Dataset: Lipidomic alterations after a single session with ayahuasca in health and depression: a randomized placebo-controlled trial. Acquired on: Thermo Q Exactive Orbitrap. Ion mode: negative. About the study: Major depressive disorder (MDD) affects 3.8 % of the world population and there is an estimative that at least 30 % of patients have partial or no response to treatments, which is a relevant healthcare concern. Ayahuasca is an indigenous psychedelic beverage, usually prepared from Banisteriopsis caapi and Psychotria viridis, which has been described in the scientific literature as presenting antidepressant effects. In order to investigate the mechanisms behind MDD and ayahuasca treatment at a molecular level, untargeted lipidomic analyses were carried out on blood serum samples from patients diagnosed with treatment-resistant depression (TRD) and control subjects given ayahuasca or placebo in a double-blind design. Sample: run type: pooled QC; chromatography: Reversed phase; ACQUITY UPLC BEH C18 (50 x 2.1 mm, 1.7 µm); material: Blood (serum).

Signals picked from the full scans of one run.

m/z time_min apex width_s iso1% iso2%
350.8501 2.89 8.0e4 75 - -
392.9063 2.92 3.6e5 171 - -
371.8682 2.92 2.2e5 103 - -
235.9209 2.92 8.1e4 20 - -
139.0231 2.93 6.9e4 16 - -
375.2206 2.94 2.6e5 7 28 -
352.8570 2.94 8.6e4 58 - -
299.1498 2.94 7.8e4 55 - -
183.0047 2.94 7.1e4 60 - -
361.2360 2.96 3.4e5 7 21 -
141.0112 2.96 2.9e5 49 - -
512.8385 2.96 1.2e5 72 - -
113.0608 2.96 8.1e4 76 - -
311.9015 2.97 4.0e5 147 - -
448.8460 2.97 1.1e5 49 - -
223.0281 2.97 6.7e4 26 - -
136.9359 2.98 8.4e4 13 - -
146.9600 2.99 1.3e5 34 - -
547.8626 2.99 1.1e5 99 - -
436.8583 2.99 9.5e4 68 - -
452.8727 2.99 8.8e4 73 - -
451.8752 3.01 1.2e5 82 - -
111.0200 3.01 7.1e4 10 - -
293.8911 3.02 3.7e5 149 - -
234.9288 3.02 1.1e5 64 - -
117.0193 3.02 7.1e4 11 - -
140.9726 3.03 1.3e5 11 - -
172.9656 3.03 8.3e4 7 - -
524.2784 3.03 8.2e4 4 - -
331.1763 3.03 7.4e4 56 - -
372.8651 3.07 1.8e5 61 - -
376.9438 3.07 6.8e4 86 - -
175.9542 3.07 6.5e4 12 - -
125.9001 3.08 9.6e4 22 - -
381.0332 3.08 6.6e4 10 - -
290.8835 3.09 7.2e4 46 - -
225.1133 3.09 6.7e4 19 - -
141.0626 3.11 1.2e5 16 - -
116.0798 3.11 7.2e4 10 - -
278.0006 3.12 2.6e5 198 - -
336.8936 3.12 1.7e5 18 - -
165.0192 3.12 7.4e4 73 - -
367.8858 3.12 6.6e4 12 - -
146.9720 3.13 1.6e5 188 - -
329.2486 3.13 1.2e5 7 - -
347.1713 3.13 1.1e5 9 - -
337.1427 3.13 9.3e4 4 - -
229.1442 3.13 7.6e4 27 - -
134.8652 3.13 7.4e4 18 - -
412.8244 3.14 7.2e4 70 - -
382.9414 3.14 7.1e4 23 - -
389.1816 3.14 6.3e4 16 - -
393.9042 3.16 1.9e5 134 - -
249.1496 3.18 8.1e4 76 - -
146.9180 3.18 6.7e4 13 - -
315.9272 3.19 4.0e5 170 - -
470.8280 3.19 7.7e4 81 - -
358.9457 3.19 7.6e4 7 - -
172.1061 3.19 6.5e4 52 - -
127.0764 3.20 6.9e4 29 - -
136.0165 3.20 6.7e4 20 - -
231.0872 3.20 6.6e4 20 - -
230.0280 3.22 6.8e4 30 - -
431.8350 3.23 7.7e4 10 - -
147.0132 3.23 6.3e4 75 - -
217.0864 3.25 1.7e5 9 - -
169.0170 3.25 8.1e4 21 - -
500.2786 3.25 7.5e4 5 - -
353.9293 3.25 6.5e4 11 - -
225.1134 3.28 1.1e5 16 - -
265.1478 3.28 8.4e4 24 - -
197.0819 3.28 6.8e4 4 - -
197.1182 3.28 6.7e4 9 - -
223.1340 3.28 6.5e4 13 - -
412.9502 3.29 1.1e5 40 - -
211.9312 3.29 8.2e4 71 - -
171.0663 3.29 7.9e4 69 - -
146.9598 3.30 1.3e5 7 - -
442.9795 3.30 1.2e5 37 - -
237.9504 3.30 1.0e5 64 - -
339.2902 3.32 8.7e4 44 - -
452.8736 3.33 7.1e4 10 - -
300.0805 3.33 7.0e4 9 - -
267.2329 3.34 1.6e5 11 - -
412.8739 3.34 1.4e5 64 - -
259.1552 3.34 8.4e4 52 - -
272.9228 3.34 7.1e4 10 - -
216.9191 3.35 2.0e5 10 - -
532.9812 3.35 2.0e5 25 - -
190.8945 3.35 1.7e5 62 - -
140.9722 3.35 1.2e5 39 - -
163.0764 3.35 7.4e4 11 - -
493.3386 3.35 7.0e4 13 - -
213.1135 3.35 6.9e4 18 - -
269.1396 3.35 6.3e4 4 - -
396.9824 3.37 1.4e5 31 - -
490.8731 3.37 1.1e5 59 - -
468.8365 3.37 8.8e4 30 - -
136.9360 3.37 8.1e4 14 - -
360.9766 3.38 2.8e5 32 - -
194.9556 3.38 2.1e5 48 - -
396.1461 3.38 6.9e4 18 - -
149.0094 3.38 6.8e4 9 - -
204.0264 3.39 2.3e5 25 - -
203.9908 3.39 2.1e5 48 - -
412.8949 3.39 2.1e5 36 - -
219.9775 3.39 1.9e5 43 - -
434.9319 3.39 1.7e5 11 - -
203.9826 3.39 1.4e5 27 - -
201.0153 3.39 1.3e5 4 - -
222.9764 3.39 1.1e5 22 - -
550.8399 3.39 9.8e4 33 - -
334.9925 3.39 6.8e4 17 - -
373.8975 3.40 3.2e5 103 - -
285.0261 3.40 3.0e5 34 - -
188.8976 3.40 2.2e5 182 - -
302.9989 3.40 1.2e5 41 - -
442.0196 3.40 1.1e5 21 - -
276.9313 3.40 1.0e5 31 - -
142.0121 3.40 9.7e4 112 - -
470.8850 3.40 9.4e4 112 - -
269.0131 3.41 2.0e5 22 - -
314.9803 3.41 2.0e5 37 - -
336.9517 3.41 1.8e5 27 - -
289.9086 3.41 1.6e5 71 - -
157.0355 3.41 1.6e5 15 - -
477.9858 3.41 9.8e4 12 - -
173.0454 3.41 8.9e4 24 - -
478.9840 3.41 7.8e4 20 - -
274.9623 3.41 7.6e4 42 - -
329.1603 3.41 7.1e4 7 - -
212.9284 3.41 7.1e4 11 - -
243.1603 3.41 6.7e4 4 - -
343.0368 3.43 3.4e5 14 - -
366.8858 3.43 3.2e5 147 23 -
365.0315 3.43 2.3e5 25 - -
217.0171 3.43 2.1e5 32 - -
217.0879 3.43 2.0e5 21 - -
176.9809 3.43 1.9e5 18 - -
194.9280 3.43 1.2e5 23 - -
392.8926 3.43 1.2e5 27 - -
290.9059 3.43 1.2e5 46 - -
221.9993 3.43 1.1e5 48 - -
424.8560 3.43 1.0e5 83 - -
194.9817 3.43 1.0e5 23 - -
568.9479 3.43 9.8e4 19 - -
216.9855 3.43 9.5e4 15 - -
501.0262 3.43 9.4e4 10 - -
345.0343 3.43 9.2e4 10 - -
279.0392 3.43 8.2e4 19 - -
494.8987 3.43 7.0e4 12 - -
379.0036 3.44 3.2e5 14 41 -
538.9981 3.44 2.2e5 18 - -
216.9888 3.44 1.9e5 51 - -
216.9154 3.44 1.6e5 10 - -
457.9982 3.44 1.3e5 25 - -
425.0401 3.44 1.0e5 10 - -
253.1444 3.44 9.7e4 74 - -
401.9993 3.44 8.4e4 14 - -
418.9542 3.44 7.8e4 17 - -
494.9405 3.44 6.7e4 9 - -
394.9812 3.45 4.0e5 17 - -
256.9458 3.45 3.9e5 26 - -
441.0176 3.45 3.4e5 14 - -
318.9950 3.45 3.4e5 28 24 20
216.9943 3.45 3.3e5 30 - -
344.9988 3.45 2.4e5 16 - -
219.9991 3.45 1.1e5 36 - -
472.9168 3.45 9.7e4 37 - -
315.9158 3.45 9.6e4 18 - -
476.2778 3.45 7.3e4 5 - -
428.9148 3.46 1.4e5 29 - -
178.9782 3.46 1.1e5 17 - -
344.0384 3.46 1.1e5 15 - -
523.0209 3.46 9.2e4 27 - -
599.0066 3.46 8.5e4 12 - -
334.9702 3.46 7.4e4 9 - -
201.1013 3.46 7.3e4 23 - -
371.1703 3.46 6.6e4 20 - -
476.9845 3.47 2.7e5 15 - -
330.8926 3.47 2.5e5 57 - -
188.0104 3.47 1.1e5 17 - -
309.0319 3.47 9.9e4 15 - -
189.9795 3.47 8.1e4 32 - -
127.9965 3.47 6.8e4 14 - -
217.0117 3.49 3.7e5 41 - -
174.9924 3.49 2.7e5 44 - -
517.0036 3.49 2.0e5 15 - -
408.8695 3.49 1.7e5 38 - -
301.0106 3.49 1.3e5 36 - -
387.2026 3.49 6.4e4 7 - -
375.9955 3.50 3.5e5 29 - -
314.9156 3.50 3.2e5 17 - -
330.9469 3.50 1.5e5 26 - -
236.9531 3.50 1.4e5 105 - -
256.9194 3.50 1.4e5 134 - -
614.9841 3.50 1.4e5 26 - -
217.0201 3.50 8.8e4 7 - -
316.9122 3.50 8.7e4 17 - -
395.9824 3.50 8.6e4 20 - -
209.0043 3.50 7.8e4 18 - -
401.2182 3.50 7.1e4 8 - -
200.9503 3.50 6.4e4 20 - -
264.9461 3.51 2.2e5 23 - -
216.9173 3.51 2.0e5 14 - -
189.0073 3.51 1.7e5 23 - -
365.8885 3.51 1.6e5 108 - -
363.0076 3.51 7.0e4 9 - -
331.1764 3.51 6.9e4 7 - -
283.1915 3.51 6.6e4 8 - -
141.0112 3.52 2.3e5 9 - -
378.9848 3.52 1.3e5 23 - -
257.1030 3.52 7.7e4 76 - -
201.1497 3.53 6.5e4 7 - -
183.0047 3.53 6.3e4 21 - -
400.9982 3.55 2.7e5 23 - -
390.9138 3.55 2.5e5 35 - -
348.8755 3.55 2.2e5 78 - -
224.9928 3.55 1.8e5 24 - -
433.9550 3.55 1.5e5 12 - -
146.9598 3.55 1.4e5 26 - -
159.0149 3.55 1.1e5 23 - -
271.9255 3.55 8.2e4 26 - -
452.8740 3.55 7.8e4 12 - -
347.8781 3.56 1.0e5 73 - -
414.8725 3.56 9.6e4 53 - -
410.1620 3.56 8.9e4 12 - -
358.9508 3.56 8.3e4 12 - -
225.1494 3.56 6.8e4 32 - -
184.0101 3.56 6.7e4 20 - -
272.9229 3.56 6.4e4 4 - -
469.8853 3.57 2.9e5 114 - -
229.1078 3.57 9.4e4 12 - -
141.0111 3.58 2.3e5 9 - -
364.9280 3.58 1.3e5 48 - -
512.8384 3.58 8.9e4 10 - -
301.1289 3.58 7.4e4 11 - -
431.2282 3.58 7.0e4 7 - -
231.0872 3.58 6.9e4 9 - -
286.9508 3.60 8.7e4 62 - -
300.0806 3.60 6.9e4 8 - -
334.8966 3.61 2.9e5 164 - -
295.9202 3.61 2.2e5 126 - -
305.2486 3.61 1.7e5 6 - -
118.0411 3.61 9.0e4 16 - -
172.1061 3.61 6.2e4 11 - -
467.3121 3.62 2.0e5 6 - -
139.0230 3.62 9.1e4 12 - -
206.9805 3.62 8.3e4 32 - -
255.1237 3.62 6.4e4 17 - -
315.9350 3.62 6.3e4 7 - -
217.0212 3.63 7.6e4 28 - -
452.2946 3.63 6.5e4 14 - -
241.1807 3.64 1.0e5 32 - -
406.9360 3.64 8.8e4 99 - -
201.0158 3.66 9.0e4 25 - -
331.1763 3.66 7.1e4 8 - -
261.1344 3.66 6.8e4 4 - -
229.1442 3.67 8.6e4 31 - -
599.0061 3.67 7.4e4 4 - -
271.1188 3.68 9.7e4 28 - -
249.1496 3.68 6.2e4 20 - -
165.0408 3.69 8.9e4 44 - -
157.9941 3.69 8.2e4 34 - -
122.0248 3.69 8.1e4 11 - -
243.1601 3.69 7.8e4 8 - -
188.9718 3.69 7.6e4 12 - -
131.0614 3.69 7.6e4 18 - -
287.9115 3.71 3.5e5 184 - -
343.1761 3.71 7.1e4 10 - -
418.9547 3.71 6.3e4 4 - -
209.9341 3.72 2.4e5 140 - -
442.8665 3.72 2.0e5 49 - -
141.0113 3.73 2.4e5 21 - -
209.0043 3.74 6.6e4 9 - -
225.1494 3.74 6.4e4 9 - -
371.1704 3.77 6.2e4 15 - -
329.1605 3.78 8.9e4 45 - -
410.1621 3.78 7.5e4 13 - -
335.8963 3.78 6.5e4 6 - -
193.0870 3.78 6.2e4 10 - -
361.2595 3.79 3.9e5 7 26 -
444.8636 3.79 9.6e4 85 - -
249.1495 3.80 7.9e4 6 - -
221.0666 3.82 7.1e4 12 - -
213.1135 3.83 9.0e4 45 - -
448.8460 3.83 8.7e4 42 - -
212.9284 3.83 6.9e4 16 - -
353.9293 3.84 6.5e4 10 - -
334.9927 3.85 9.5e4 4 - -
230.9344 3.85 8.4e4 24 - -
314.8733 3.85 8.3e4 48 - -
254.9066 3.85 7.0e4 35 - -
125.9000 3.86 1.1e5 29 - -
452.8734 3.86 7.7e4 32 - -
171.0663 3.86 7.2e4 22 - -
172.9501 3.88 7.4e4 22 - -
229.1079 3.88 7.1e4 36 - -
206.9804 3.88 7.1e4 18 - -
346.8785 3.89 4.2e5 156 - -
270.8985 3.89 1.2e5 75 - -
376.9438 3.89 6.5e4 23 - -
471.8826 3.89 6.3e4 7 - -
141.0614 3.90 1.2e5 12 - -
142.9097 3.90 8.2e4 45 - -
188.9718 3.90 8.2e4 18 - -
216.9858 3.90 7.5e4 11 - -
301.1293 3.90 7.1e4 10 - -
568.9480 3.90 6.4e4 15 - -
268.9014 3.91 3.0e5 158 - -
467.3113 3.91 2.8e5 10 - -
231.0872 3.91 8.5e4 12 - -
183.0047 3.91 7.2e4 26 - -
381.0324 3.91 7.0e4 13 - -
413.2220 3.93 3.0e5 5 - -
141.0114 3.93 2.7e5 18 - -
419.2394 3.93 8.3e4 4 - -
436.8584 3.93 7.1e4 23 - -
301.1656 3.93 6.3e4 14 - -
217.1081 3.94 8.5e4 21 - -
300.9120 3.94 7.8e4 25 - -
290.1693 3.94 6.3e4 7 - -
495.2247 3.95 9.4e4 5 - -
387.2024 3.95 6.9e4 27 - -
550.8398 3.95 6.8e4 43 - -
129.0194 3.96 8.2e4 70 - -
426.8525 3.96 6.4e4 12 - -
249.1496 3.97 7.3e4 14 - -
230.0282 3.97 6.9e4 6 - -
127.0765 3.99 7.9e4 37 - -
146.9598 4.00 1.2e5 5 - -
172.1060 4.00 7.3e4 66 - -
139.0070 4.00 6.6e4 11 - -
188.0104 4.00 6.4e4 13 - -
334.9923 4.01 7.9e4 8 - -
257.1761 4.01 7.0e4 9 - -
149.0607 4.02 8.5e4 99 - -
274.8793 4.02 7.8e4 31 - -
229.0446 4.02 6.8e4 44 - -
245.1030 4.02 6.5e4 5 - -
290.8834 4.02 6.2e4 7 - -
468.8367 4.05 6.8e4 16 - -
136.9360 4.06 7.1e4 13 - -
371.1705 4.06 6.5e4 8 - -
127.9965 4.07 6.4e4 24 - -
216.9187 4.08 1.3e5 22 - -
140.9733 4.08 1.1e5 6 - -
343.0370 4.08 7.7e4 27 - -
116.9286 4.08 7.0e4 25 - -
146.9598 4.10 1.2e5 4 - -
222.9764 4.10 7.8e4 10 - -
217.1081 4.10 7.3e4 8 - -
116.0798 4.10 7.2e4 27 - -
149.0094 4.10 6.7e4 33 - -
141.0118 4.11 2.3e5 18 - -
376.8913 4.11 9.0e4 24 - -
169.0170 4.11 8.6e4 19 - -
225.1495 4.11 7.0e4 20 - -
401.2179 4.11 7.0e4 27 - -
141.0558 4.11 6.4e4 18 - -
140.9723 4.12 1.2e5 26 - -
410.1620 4.12 7.3e4 35 - -
654.8079 4.12 7.0e4 24 - -
414.8728 4.12 6.8e4 35 - -
146.9183 4.13 6.7e4 133 - -
567.2242 4.13 6.6e4 7 - -
381.0327 4.13 6.3e4 9 - -
385.9704 4.15 1.6e5 40 - -
125.9001 4.15 9.3e4 32 - -
356.9771 4.16 9.9e4 55 - -
521.2369 4.16 7.5e4 7 - -
216.9851 4.17 7.6e4 21 - -
221.0667 4.17 7.3e4 13 - -
334.9927 4.17 6.7e4 8 - -
331.1762 4.17 6.3e4 29 - -
232.9308 4.17 6.2e4 7 - -
113.0244 4.18 6.5e4 7 - -
141.0114 4.20 2.5e5 10 - -
361.1866 4.20 7.9e4 4 - -
172.9501 4.20 7.1e4 26 - -
240.9454 4.20 6.9e4 24 - -
146.9598 4.21 1.3e5 14 - -
512.8384 4.21 9.6e4 51 - -
332.8838 4.21 9.5e4 34 - -
122.0247 4.21 7.7e4 5 - -
415.2338 4.21 7.3e4 13 - -
534.8204 4.21 6.3e4 12 - -
219.9990 4.22 8.0e4 26 - -
123.0564 4.23 7.8e4 34 - -
353.9293 4.23 7.4e4 10 - -
471.8824 4.23 6.8e4 5 - -
251.1481 4.23 6.3e4 23 - -
494.8278 4.26 8.5e4 65 - -
301.1655 4.26 6.8e4 14 - -
140.9731 4.27 1.3e5 10 - -
431.2285 4.28 7.8e4 13 - -
111.0200 4.28 7.5e4 24 - -
157.0355 4.29 8.3e4 24 - -
225.1133 4.29 7.7e4 39 - -
415.8870 4.29 6.5e4 9 - -
